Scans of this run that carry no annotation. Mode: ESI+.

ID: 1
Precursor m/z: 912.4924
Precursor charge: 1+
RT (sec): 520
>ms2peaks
152.1066   6
254.0470   8
270.0419   11
288.0523   11
408.1242   12
410.1404   24
412.1562   91
412.2802   12
413.1606   11
428.1512   11
430.1668   30
440.1877   14
442.2031   8
453.1834   7
465.1312   15
466.2028   7
482.2004   8
483.2065   15
484.2135   100
485.2188   17
501.2166   36
502.2241   66
503.2280   11
525.2406   18
596.2530   7
607.2452   11
609.2974   11
679.3016   12
697.3120   15
769.3856   14
823.4301   7
841.4413   50
842.4446   15
869.4736   18
870.4746   6
912.4921   57

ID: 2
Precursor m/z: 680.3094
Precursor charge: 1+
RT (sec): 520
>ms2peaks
100.1120   4
147.1166   8
152.1067   4
175.1479   5
187.1480   6
189.1272   7
270.0419   11
288.0526   10
336.0759   10
341.0911   5
364.0712   14
391.0545   8
392.1386   4
394.1453   5
406.0812   5
412.1562   40
413.1602   6
421.1415   15
438.1437   23
440.1883   13
442.2034   11
447.1186   15
448.1268   9
453.1828   4
463.1509   7
465.1311   100
466.1340   13
483.2059   10
485.2228   7
512.2083   7
609.2604   88
610.2636   20
637.2917   26
638.2946   6
662.3005   5
680.3095   36

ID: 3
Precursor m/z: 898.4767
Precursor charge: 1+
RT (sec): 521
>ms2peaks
270.0417   11
288.0526   11
394.1059   11
396.1241   20
398.1406   77
398.2666   10
410.1415   17
412.1572   72
412.2804   10
416.1511   23
426.1806   10
430.1696   20
440.1892   13
451.1154   19
469.1901   12
470.1978   77
471.2044   15
483.2093   10
484.2137   76
485.2199   16
487.2008   29
488.2084   52
501.2176   29
502.2244   51
511.2247   18
525.2408   17
593.2285   14
595.2830   17
665.2871   16
683.2966   22
755.3680   24
809.4174   12
827.4272   90
828.4308   25
855.4580   31
898.4764   100

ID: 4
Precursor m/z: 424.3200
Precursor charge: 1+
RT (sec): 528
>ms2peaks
57.0701   10
67.0543   5
69.0699   56
81.0698   44
83.0854   18
86.0963   13
93.0698   6
95.0854   13
107.0854   11
109.1010   11
119.0854   9
121.1010   10
123.1166   9
125.1322   5
133.1010   9
135.1166   6
145.1009   6
147.1166   7
149.1322   5
163.1478   5
173.1321   6
177.1636   7
187.1478   12
203.1065   10
220.1692   97
221.1727   8
234.1850   7
255.1741   6
283.1690   6
293.2257   5
314.2112   7
328.2265   5
396.3282   6
406.3117   33
407.3011   10
424.3233   100

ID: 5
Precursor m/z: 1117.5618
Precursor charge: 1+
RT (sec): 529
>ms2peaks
236.0889   7
398.1405   33
410.1415   8
412.1571   37
416.1520   10
430.1693   12
440.1888   9
451.1149   16
465.1309   17
470.1974   37
483.2070   7
484.2137   43
485.2195   9
487.2010   11
488.2082   26
501.2172   12
502.2241   29
511.2242   18
525.2402   17
593.2277   10
595.2618   10
609.2595   11
665.2867   7
683.2968   19
755.3682   26
783.4001   8
809.4160   10
827.4268   49
828.4285   12
855.4570   17
880.4647   8
898.4755   93
899.4786   24
912.4916   10
920.4581   9
1117.5638   100

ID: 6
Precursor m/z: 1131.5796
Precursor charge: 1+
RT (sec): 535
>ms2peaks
163.0238   8
236.0889   10
410.1399   17
412.1561   79
412.2811   13
413.1602   12
428.1501   9
430.1667   25
440.1877   16
442.2030   8
453.1831   10
465.1310   29
483.2061   13
484.2134   87
485.2191   16
501.2166   27
502.2239   57
503.2286   8
525.2401   38
607.2443   13
609.2606   18
637.2921   7
679.3021   8
680.3082   10
697.3116   24
769.3845   25
797.4161   8
823.4319   11
841.4414   55
842.4444   15
869.4736   18
894.4814   9
912.4921   100
913.4951   32
934.4751   9
1131.5803   78

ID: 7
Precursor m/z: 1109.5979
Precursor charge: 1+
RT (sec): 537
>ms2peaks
341.0912   6
364.0706   9
410.1414   8
412.1561   56
413.1613   7
421.1404   10
430.1667   22
438.1425   18
440.1891   13
442.2027   8
447.1151   6
448.1252   7
453.1842   11
465.1310   82
466.1335   8
483.2062   26
484.2137   29
485.2226   9
501.2166   45
502.2232   16
525.2405   12
596.2530   6
607.2469   8
609.2594   100
610.2629   15
637.2915   30
662.2987   10
680.3091   78
681.3120   13
697.3120   6
823.4329   12
841.4406   17
894.4812   35
895.4849   7
912.4923   43
913.4948   10

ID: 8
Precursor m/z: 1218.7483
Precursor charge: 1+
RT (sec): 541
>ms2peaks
163.0236   4
236.0888   17
380.2185   19
406.2332   5
410.1396   6
412.1559   28
412.2809   5
430.1666   8
434.2650   5
440.1875   5
453.1827   4
465.1302   6
483.2055   4
484.2132   31
485.2193   5
501.2166   7
502.2238   20
524.2047   6
525.2407   13
607.2435   5
609.2980   4
697.3114   9
769.3839   10
790.4655   9
797.4163   3
823.4304   4
841.4412   14
863.4229   4
869.4728   6
891.4545   11
912.4917   20
913.4938   4
916.4610   4
934.4741   23
935.4768   6
1218.7462   100

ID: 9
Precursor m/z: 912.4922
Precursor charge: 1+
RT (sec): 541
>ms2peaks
152.1068   5
254.0467   8
270.0418   10
288.0519   9
408.1244   12
410.1404   25
412.1562   91
412.2806   13
413.1612   8
426.1330   6
428.1501   10
430.1666   31
440.1875   14
442.2031   7
453.1841   6
465.1310   16
466.2035   7
482.2000   7
483.2066   15
484.2135   100
485.2210   12
501.2166   43
502.2240   72
525.2404   22
596.2527   9
607.2444   11
609.2984   11
679.3014   17
697.3119   18
769.3846   19
823.4328   8
841.4410   66
842.4452   10
869.4731   23
894.4827   8
912.4923   76

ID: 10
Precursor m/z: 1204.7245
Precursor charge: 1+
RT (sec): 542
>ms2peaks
163.0237   4
222.0734   6
236.0890   10
366.2029   8
380.2185   9
398.1407   10
412.1575   9
430.1698   3
451.1141   3
470.1977   11
484.2137   12
488.2085   8
502.2246   7
511.2258   5
524.2052   3
525.2416   5
593.2300   4
595.2850   3
683.2959   7
755.3685   8
776.4489   4
790.4660   4
809.4170   3
827.4268   12
849.4053   4
855.4584   6
877.4393   12
878.4404   3
891.4223   3
898.4756   15
899.4783   4
902.4450   4
905.4359   3
920.4577   25
921.4610   6
1204.7318   100

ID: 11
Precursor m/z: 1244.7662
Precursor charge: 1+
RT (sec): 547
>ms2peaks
163.0238   3
236.0889   13
380.2186   14
406.2331   4
410.1399   5
412.1561   22
430.1666   7
434.2654   4
440.1872   4
453.1832   3
465.1301   6
484.2135   25
485.2189   4
501.2166   6
502.2242   16
524.2041   4
525.2411   10
607.2435   5
609.2990   3
679.3007   3
697.3120   7
769.3843   8
797.4146   3
816.4814   8
823.4307   3
841.4415   13
842.4465   3
863.4240   3
869.4736   5
891.4556   10
912.4922   18
913.4938   4
916.4621   3
934.4747   21
935.4771   5
1244.7632   100

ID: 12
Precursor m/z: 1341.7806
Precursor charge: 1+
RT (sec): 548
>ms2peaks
408.1254   3
410.1397   6
412.1559   26
412.2816   5
413.1616   4
428.1516   3
430.1665   12
440.1880   5
453.1837   5
465.1303   7
483.2058   7
484.2134   35
485.2191   7
501.2167   21
502.2241   24
503.2294   3
525.2409   18
526.2433   3
596.2526   4
607.2443   5
609.2991   5
679.3037   4
697.3113   13
698.3118   3
769.3835   12
797.4177   5
823.4280   8
841.4410   37
842.4436   9
851.4642   3
869.4738   12
894.4811   13
895.4816   3
911.4944   3
912.4922   100
913.4945   26

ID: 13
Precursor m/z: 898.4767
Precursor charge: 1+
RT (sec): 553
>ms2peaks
270.0417   14
288.0524   12
394.1054   13
396.1243   26
398.1405   94
399.1444   12
410.1413   22
412.1573   82
412.2813   14
413.1624   12
416.1515   30
430.1698   26
440.1893   16
451.1154   22
469.1908   15
470.1979   95
471.2046   18
483.2069   13
484.2138   85
485.2187   17
487.2008   35
488.2083   65
501.2175   29
502.2241   60
511.2250   23
525.2407   20
593.2285   18
595.2844   20
665.2866   19
683.2968   27
755.3691   28
809.4145   13
827.4269   97
828.4308   30
855.4570   32
898.4762   100

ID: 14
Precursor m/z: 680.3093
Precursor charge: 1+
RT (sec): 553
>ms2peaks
147.1167   7
152.1069   4
175.1480   5
187.1481   5
189.1274   6
270.0420   11
288.0526   10
336.0759   10
341.0911   6
364.0711   13
391.0578   8
392.0637   4
392.1385   5
394.1466   5
406.0802   5
412.1562   40
413.1608   5
421.1414   15
438.1436   19
440.1890   12
442.2027   10
447.1191   14
448.1263   8
453.1841   5
463.1509   6
465.1312   100
466.1341   13
483.2052   8
485.2226   7
512.2085   6
609.2605   78
610.2633   16
637.2921   24
638.2966   5
662.3004   5
680.3095   33

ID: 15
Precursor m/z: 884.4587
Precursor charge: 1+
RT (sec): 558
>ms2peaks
382.1078   13
384.1249   48
398.1420   38
402.1349   16
410.1405   13
412.1569   71
413.1629   15
416.1541   13
440.1898   16
451.1143   16
453.1891   14
456.1781   48
470.1985   43
472.2643   13
473.1816   20
474.1924   37
483.2075   12
484.2137   59
485.2189   16
487.2050   15
488.2083   26
497.2065   25
501.2173   15
502.2244   35
511.2248   20
525.2402   27
579.2092   12
669.2811   25
741.3531   29
795.4002   15
813.4114   100
814.4135   29
841.4413   41
842.4436   13
866.4550   12
884.4548   80

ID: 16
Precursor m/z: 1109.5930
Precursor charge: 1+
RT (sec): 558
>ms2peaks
270.0417   6
364.0709   10
410.1411   9
412.1561   63
413.1608   8
421.1412   11
430.1670   27
438.1418   20
440.1879   18
442.2031   9
447.1171   7
448.1264   7
453.1832   11
463.1479   6
465.1311   89
466.1338   9
483.2060   27
484.2133   33
485.2221   10
501.2167   52
502.2226   18
525.2404   12
596.2534   6
607.2457   9
609.2593   100
610.2624   15
637.2914   31
662.2989   10
680.3091   78
681.3113   14
823.4299   12
841.4409   19
894.4815   40
895.4854   10
912.4924   42
913.4958   13

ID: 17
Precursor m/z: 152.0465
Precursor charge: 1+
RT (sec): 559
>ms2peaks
78.9986   4
88.0041   40
89.0017   10
97.0094   13
98.0071   4
100.0140   7
110.0599   4
111.0200   100
112.0176   27
115.9638   9
117.9592   2
133.9743   5
138.9798   5

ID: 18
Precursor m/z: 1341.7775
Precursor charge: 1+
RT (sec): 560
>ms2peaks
410.1400   10
412.1562   47
412.2816   7
413.1602   7
428.1517   5
430.1670   17
440.1877   8
453.1837   9
465.1315   11
482.1997   5
483.2063   11
484.2135   55
485.2192   10
501.2159   21
502.2237   38
503.2286   6
525.2400   27
526.2443   5
596.2540   4
607.2433   8
609.2989   7
679.3015   6
697.3123   18
698.3129   4
769.3842   19
770.3844   5
797.4150   6
799.4321   4
823.4304   8
841.4409   44
842.4446   14
869.4730   16
870.4730   5
894.4824   12
912.4920   100
913.4952   33

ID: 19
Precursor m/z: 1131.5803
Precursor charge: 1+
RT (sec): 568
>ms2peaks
163.0236   7
236.0888   9
410.1399   15
412.1559   70
412.2806   11
413.1602   9
428.1506   7
430.1667   22
440.1875   15
442.2027   7
453.1830   11
465.1309   29
483.2063   11
484.2133   80
485.2194   15
501.2168   25
502.2238   50
525.2400   36
596.2522   7
607.2442   11
609.2607   16
679.3010   8
680.3082   9
697.3120   22
769.3844   23
770.3872   6
797.4156   7
823.4321   10
841.4410   49
842.4442   13
869.4733   17
894.4816   8
912.4918   100
913.4949   27
934.4724   8
1131.5797   79

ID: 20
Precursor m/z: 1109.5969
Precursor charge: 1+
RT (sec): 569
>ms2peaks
341.0914   6
364.0710   11
410.1407   9
412.1562   63
413.1609   7
421.1415   12
430.1667   26
438.1427   21
440.1886   17
442.2031   11
447.1169   7
448.1272   7
453.1837   12
463.1465   7
465.1310   95
466.1341   9
483.2061   28
484.2135   30
485.2224   11
501.2168   50
502.2235   18
525.2404   12
596.2535   6
607.2465   9
609.2593   100
610.2625   14
637.2917   32
662.2996   10
680.3093   81
681.3121   10
823.4315   10
841.4409   15
894.4814   35
895.4838   7
912.4924   40
913.4958   8

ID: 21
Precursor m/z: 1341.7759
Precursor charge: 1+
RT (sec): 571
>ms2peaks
408.1263   3
410.1400   9
412.1561   36
412.2814   6
413.1602   4
428.1513   4
430.1668   14
440.1879   7
453.1835   6
465.1315   8
482.2022   4
483.2064   9
484.2136   44
485.2186   7
501.2169   20
502.2241   33
503.2287   4
525.2404   23
526.2444   4
596.2520   4
607.2444   7
609.2988   6
625.2516   3
679.3008   6
697.3120   15
769.3845   17
770.3859   4
797.4160   5
799.4311   4
823.4327   8
841.4417   39
842.4444   8
869.4728   14
894.4817   10
912.4922   100
913.4955   21

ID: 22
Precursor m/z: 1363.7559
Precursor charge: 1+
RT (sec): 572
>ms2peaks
163.0240   3
236.0889   6
380.2195   5
410.1412   5
412.1560   27
412.2812   4
413.1602   2
428.1511   3
430.1669   8
434.2638   2
440.1879   4
453.1815   4
465.1312   5
482.2017   3
483.2065   5
484.2137   30
485.2193   5
501.2165   9
502.2241   21
525.2402   15
596.2559   3
607.2425   5
609.2966   4
679.3010   3
697.3121   11
769.3840   13
797.4163   4
823.4312   5
841.4418   20
842.4453   4
869.4729   8
912.4919   16
913.4941   4
934.4740   6
935.4817   9
1363.7659   100

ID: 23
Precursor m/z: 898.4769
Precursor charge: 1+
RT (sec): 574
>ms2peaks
394.1054   13
396.1244   26
398.1407   82
399.1456   13
410.1419   19
412.1575   79
412.2819   13
416.1512   31
430.1702   23
440.1891   17
451.1149   21
465.1308   14
469.1906   16
470.1979   86
471.2041   19
483.2081   15
484.2139   86
485.2192   19
487.2010   34
488.2084   66
501.2176   31
502.2241   59
511.2247   29
525.2404   27
593.2290   16
595.2847   17
665.2867   14
683.2966   32
755.3694   30
809.4159   14
827.4272   100
828.4302   36
855.4575   38
856.4620   12
880.4658   12
898.4753   96

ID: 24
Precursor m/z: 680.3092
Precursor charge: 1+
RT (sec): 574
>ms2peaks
100.1120   4
109.1011   4
147.1166   8
152.1069   4
175.1480   5
187.1481   4
189.1274   6
270.0421   11
288.0526   11
336.0759   10
341.0910   5
364.0711   12
391.0548   8
392.1390   4
394.1464   5
406.0817   5
412.1563   40
413.1606   6
421.1411   13
438.1438   19
440.1891   12
442.2034   11
447.1184   13
448.1258   6
453.1835   5
463.1503   5
465.1312   100
466.1342   13
483.2062   7
485.2228   5
512.2096   5
609.2606   60
610.2638   14
637.2922   18
638.2946   4
680.3097   21

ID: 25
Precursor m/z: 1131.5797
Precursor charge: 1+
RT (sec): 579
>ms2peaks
236.0888   10
410.1397   16
412.1560   84
412.2807   14
413.1600   12
428.1509   10
430.1665   27
440.1875   16
442.2027   8
453.1830   13
465.1310   31
483.2065   14
484.2134   96
485.2192   17
501.2167   30
502.2238   65
503.2291   8
525.2401   45
526.2432   8
596.2523   9
607.2451   15
609.2662   18
679.3016   10
680.3073   8
697.3118   25
769.3840   27
770.3889   8
797.4166   9
823.4320   13
841.4410   57
842.4445   16
869.4729   21
894.4789   9
912.4919   100
913.4946   30
1131.5797   68

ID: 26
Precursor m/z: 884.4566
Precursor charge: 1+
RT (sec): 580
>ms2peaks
382.1075   13
384.1254   46
396.1243   14
398.1424   38
402.1341   15
410.1390   18
412.1572   69
412.2831   14
413.1622   22
440.1878   19
451.1142   16
453.1890   16
455.2171   16
456.1758   40
470.1981   42
473.1827   19
474.1919   36
484.2137   68
485.2210   21
487.2022   15
488.2083   27
497.2038   25
501.2171   13
502.2242   43
511.2254   20
525.2396   30
581.2670   13
669.2824   28
741.3527   25
795.3973   15
813.4134   100
814.4152   31
841.4417   39
842.4446   17
866.4549   14
884.4625   95

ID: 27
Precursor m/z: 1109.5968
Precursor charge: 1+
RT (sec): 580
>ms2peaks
364.0710   10
410.1415   10
412.1560   62
413.1605   7
421.1407   12
430.1665   28
438.1418   17
440.1881   17
442.2034   10
447.1174   7
448.1260   7
453.1835   12
463.1455   6
465.1308   85
466.1338   7
483.2055   27
484.2135   32
485.2218   11
501.2164   56
502.2231   20
525.2397   14
596.2531   7
607.2476   8
609.2591   100
610.2620   13
637.2911   31
662.2987   11
680.3090   84
681.3116   12
823.4319   11
841.4413   17
869.4724   6
894.4813   39
895.4828   9
912.4918   45
913.4948   10

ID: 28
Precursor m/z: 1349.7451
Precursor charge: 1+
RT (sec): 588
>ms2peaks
163.0238   4
236.0892   7
380.2193   7
398.1396   9
410.1389   4
412.1568   22
412.2794   4
430.1681   6
440.1902   5
465.1298   7
470.1985   10
483.2077   4
484.2133   27
485.2166   6
488.2078   6
501.2174   6
502.2238   16
511.2258   5
525.2399   9
607.2490   3
609.3038   4
683.2941   4
697.3138   7
755.3653   8
769.3820   5
809.4230   3
827.4255   13
841.4438   8
855.4594   5
869.4763   3
898.4736   8
912.4980   6
920.4769   6
921.4700   8
935.4828   4
1349.7501   100

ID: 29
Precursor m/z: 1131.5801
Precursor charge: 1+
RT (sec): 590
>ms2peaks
236.0888   7
410.1396   14
412.1561   68
412.2804   11
413.1606   9
428.1507   7
430.1664   22
440.1873   13
453.1827   11
465.1309   24
483.2058   10
484.2133   79
485.2198   13
501.2168   22
502.2239   52
503.2292   7
525.2400   37
526.2435   7
596.2531   8
607.2452   12
609.2606   15
637.2916   7
679.3018   9
680.3077   8
697.3116   23
769.3833   26
797.4177   7
823.4311   10
841.4404   50
842.4446   14
869.4736   18
894.4792   9
912.4918   100
913.4946   27
934.4727   8
1131.5775   70

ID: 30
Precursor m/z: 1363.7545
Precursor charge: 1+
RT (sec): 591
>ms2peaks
163.0236   4
236.0891   9
380.2186   6
408.1247   4
410.1395   8
412.1564   37
412.2810   6
413.1611   4
428.1527   4
430.1675   10
434.2658   4
440.1885   7
453.1823   6
465.1300   8
483.2089   5
484.2137   45
485.2184   7
501.2170   9
502.2243   28
503.2304   3
525.2405   20
607.2454   8
609.2961   6
679.3018   5
697.3126   12
769.3849   13
797.4197   4
823.4324   6
841.4402   20
842.4431   5
869.4739   9
912.4919   17
913.4932   4
934.4749   7
935.4813   11
1363.7665   100

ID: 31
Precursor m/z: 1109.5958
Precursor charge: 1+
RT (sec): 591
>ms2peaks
341.0911   7
364.0708   9
410.1426   11
412.1561   65
413.1606   7
421.1408   12
430.1667   29
438.1419   18
440.1879   17
442.2029   10
447.1158   7
448.1267   7
453.1834   13
463.1477   7
465.1311   83
466.1336   8
483.2058   30
484.2133   34
485.2218   11
501.2168   51
502.2233   22
525.2397   15
607.2463   10
609.2593   100
610.2618   16
637.2917   34
662.2984   10
680.3091   62
681.3112   11
697.3126   6
823.4314   11
841.4426   17
894.4812   30
895.4844   8
912.4927   36
913.4948   10

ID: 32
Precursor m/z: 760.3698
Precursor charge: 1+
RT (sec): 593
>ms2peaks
60.0809   2
86.0963   8
124.9996   4
144.1017   2
184.0731   100
236.1489   16
480.3671   4
498.3780   10
529.1985   6
545.1927   2
671.3134   5
689.3222   5
760.3736   13

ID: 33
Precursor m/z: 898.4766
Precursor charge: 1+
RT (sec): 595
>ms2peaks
270.0421   10
288.0523   10
396.1243   17
398.1407   67
410.1420   16
412.1569   59
413.1617   11
416.1514   21
430.1701   18
440.1894   11
451.1166   14
465.1301   10
469.1913   11
470.1978   63
471.2048   15
483.2083   10
484.2139   65
485.2196   14
487.2012   31
488.2081   41
501.2173   29
502.2240   40
511.2245   20
525.2402   20
593.2283   11
595.2838   13
665.2863   11
683.2969   25
755.3688   21
809.4165   11
827.4269   97
828.4298   34
855.4581   35
856.4608   15
880.4661   11
898.4764   100

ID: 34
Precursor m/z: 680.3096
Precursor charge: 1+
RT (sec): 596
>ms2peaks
100.1120   4
119.0854   5
147.1166   7
152.1067   5
175.1483   5
187.1481   6
189.1272   6
270.0419   9
288.0524   9
293.0584   4
336.0758   9
341.0905   5
364.0712   11
391.0575   8
392.1378   4
394.1464   4
406.0809   5
412.1561   34
413.1609   5
421.1411   14
438.1438   17
440.1878   11
442.2039   10
447.1167   9
448.1273   6
453.1830   8
463.1513   6
465.1310   100
466.1343   12
483.2063   6
485.2210   5
512.2075   5
609.2604   60
610.2632   12
637.2922   17
680.3091   21

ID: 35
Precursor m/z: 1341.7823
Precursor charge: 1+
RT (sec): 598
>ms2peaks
408.1241   5
410.1393   9
412.1562   46
412.2803   6
413.1614   6
426.1335   4
428.1509   5
430.1669   15
440.1869   9
453.1828   6
465.1311   8
466.2028   4
482.2043   5
483.2065   10
484.2133   58
485.2189   10
501.2161   19
502.2238   31
503.2286   5
525.2399   21
596.2533   5
607.2458   9
609.3027   6
625.2587   4
679.3018   5
697.3109   14
769.3853   15
770.3887   4
797.4139   4
823.4355   7
841.4414   40
842.4432   10
869.4725   14
894.4811   11
912.4921   100
913.4938   26

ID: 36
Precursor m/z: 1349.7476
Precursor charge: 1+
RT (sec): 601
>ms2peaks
163.0240   3
236.0891   6
380.2187   4
398.1403   6
410.1407   3
412.1568   12
412.2811   3
430.1690   5
453.1840   3
465.1300   4
470.1980   7
483.2068   3
484.2134   18
485.2203   3
488.2072   5
501.2173   5
502.2242   12
511.2240   3
525.2404   9
609.3014   3
683.2949   4
697.3099   5
755.3687   7
769.3859   4
809.4188   3
827.4276   11
828.4329   2
841.4410   6
855.4575   4
869.4684   3
898.4772   8
912.4922   5
920.4733   3
921.4669   6
935.4816   3
1349.7512   100

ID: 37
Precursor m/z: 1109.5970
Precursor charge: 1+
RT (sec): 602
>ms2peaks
270.0423   7
288.0525   7
336.0753   9
341.0909   7
364.0713   11
410.1396   13
412.1558   76
413.1625   7
421.1416   16
430.1667   28
438.1414   18
440.1882   20
442.2047   11
453.1822   16
465.1308   100
466.1341   9
466.2030   8
483.2059   28
484.2133   36
485.2243   9
501.2164   48
502.2226   21
525.2397   17
607.2454   10
609.2588   98
610.2599   13
637.2916   32
662.3002   10
680.3093   64
681.3145   8
823.4314   13
841.4401   16
894.4816   35
895.4847   8
912.4908   40
913.4932   6

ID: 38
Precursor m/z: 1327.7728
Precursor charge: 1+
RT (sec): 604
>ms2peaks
398.1407   21
410.1404   11
412.1566   51
412.2808   10
430.1683   20
440.1892   9
453.1842   10
465.1319   15
470.1971   26
483.2070   16
484.2133   67
485.2181   12
487.2007   11
488.2090   17
501.2173   28
502.2238   41
511.2234   14
525.2403   34
609.3010   10
683.2935   13
697.3107   14
755.3679   21
769.3840   12
809.4165   10
827.4277   52
828.4304   10
841.4401   27
855.4558   15
880.4652   12
894.4770   11
896.4935   9
897.4982   15
898.4763   100
899.4776   19
912.4911   61
913.4944   19

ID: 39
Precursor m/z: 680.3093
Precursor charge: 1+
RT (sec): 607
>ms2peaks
100.1119   4
147.1167   7
152.1068   4
175.1479   5
187.1477   5
189.1269   6
270.0421   9
288.0516   9
336.0761   10
341.0912   4
364.0709   12
391.0537   8
392.0637   4
406.0817   5
412.1560   33
413.1592   5
421.1414   13
438.1426   17
440.1887   12
442.2038   8
447.1178   9
448.1263   6
453.1822   9
463.1499   5
465.1310   100
466.1334   12
483.2042   5
485.2236   5
493.2506   7
512.2055   5
549.3113   7
609.2604   61
610.2626   12
637.2921   17
638.2949   4
680.3092   24

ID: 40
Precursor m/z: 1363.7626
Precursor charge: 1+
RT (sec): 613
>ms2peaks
163.0235   5
236.0890   8
380.2183   10
410.1384   8
412.1560   39
412.2804   6
413.1606   5
430.1667   13
440.1877   6
453.1820   6
465.1306   8
483.2076   6
484.2133   45
485.2186   8
501.2169   10
502.2240   29
525.2402   19
526.2438   3
596.2520   4
607.2448   7
609.2999   5
625.2541   4
679.3016   5
697.3127   14
769.3842   17
770.3898   4
797.4150   5
823.4310   8
841.4407   25
842.4448   6
869.4736   11
912.4919   21
913.4946   5
934.4749   5
935.4816   13
1363.7659   100

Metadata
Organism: Alternaria
MS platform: Q Exactive
Study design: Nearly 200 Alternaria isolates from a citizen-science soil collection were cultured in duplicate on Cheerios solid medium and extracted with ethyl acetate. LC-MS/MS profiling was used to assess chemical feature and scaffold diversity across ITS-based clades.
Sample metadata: method: C18 reverse phase, positive ESI, Q Exactive; extract: ethyl acetate; material: fungal culture extract; time: 3 weeks
Project: Chemical and Genetic Fungal Diversity
Keywords: LCMS, ALTERNARIA
